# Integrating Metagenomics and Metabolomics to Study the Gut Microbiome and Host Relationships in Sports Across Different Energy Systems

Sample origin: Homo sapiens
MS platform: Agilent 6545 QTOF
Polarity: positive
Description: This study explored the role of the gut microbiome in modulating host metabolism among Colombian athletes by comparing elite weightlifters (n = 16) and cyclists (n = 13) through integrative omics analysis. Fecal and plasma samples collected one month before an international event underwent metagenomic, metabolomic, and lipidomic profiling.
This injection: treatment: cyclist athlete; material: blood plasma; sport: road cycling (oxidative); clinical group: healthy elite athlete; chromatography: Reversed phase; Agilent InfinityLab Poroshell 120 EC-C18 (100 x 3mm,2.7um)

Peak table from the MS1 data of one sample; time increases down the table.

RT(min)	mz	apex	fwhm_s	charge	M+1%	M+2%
18.04	116.983	1.3e3	16	-	-	-
18.05	502.330	3.5e3	22	1	48	-
18.05	899.498	2.2e3	30	-	-	-
18.05	868.508	1.9e3	26	-	-	-
18.05	874.467	1.5e3	17	-	-	-
18.07	93.956	3.2e3	25	-	-	-
18.07	75.954	2.9e3	18	-	-	-
18.07	599.505	2.2e3	23	-	-	-
18.07	924.490	2.1e3	23	-	-	-
18.07	97.953	2.0e3	18	-	-	-
18.07	901.491	1.5e3	13	-	-	-
18.07	813.528	1.5e3	8	-	-	-
18.09	661.530	3.5e3	14	1	53	-
18.09	850.546	2.6e3	10	-	-	-
18.09	840.486	2.6e3	18	-	-	-
18.09	716.581	1.7e3	4	-	-	-
18.09	827.546	1.6e3	10	-	-	-
18.09	867.503	1.3e3	17	-	-	-
18.10	864.490	4.4e3	56	-	-	-
18.10	102.091	2.3e3	19	-	-	-
18.10	924.502	1.8e3	13	-	-	-
18.10	878.492	1.6e3	12	-	-	-
18.10	880.527	1.4e3	7	-	-	-
18.12	68.982	2.3e3	17	-	-	-
18.12	890.538	1.6e3	6	-	-	-
18.12	114.091	1.4e3	21	-	-	-
18.12	852.556	1.4e3	15	-	-	-
18.12	725.555	1.4e3	8	-	-	-
18.12	95.086	1.4e3	23	-	-	-
18.12	352.340	1.4e3	18	-	-	-
18.13	859.499	2.6e3	20	-	-	-
18.13	114.956	2.2e3	24	-	-	-
18.13	627.536	1.7e3	12	-	-	-
18.13	868.531	1.5e3	7	-	-	-
18.13	132.102	1.3e3	22	-	-	-
18.15	80.940	4.0e3	24	-	-	-
18.15	107.049	3.4e3	23	-	-	-
18.15	95.951	1.6e3	19	-	-	-
18.15	774.568	1.6e3	6	-	-	-
18.15	841.492	1.5e3	23	-	-	-
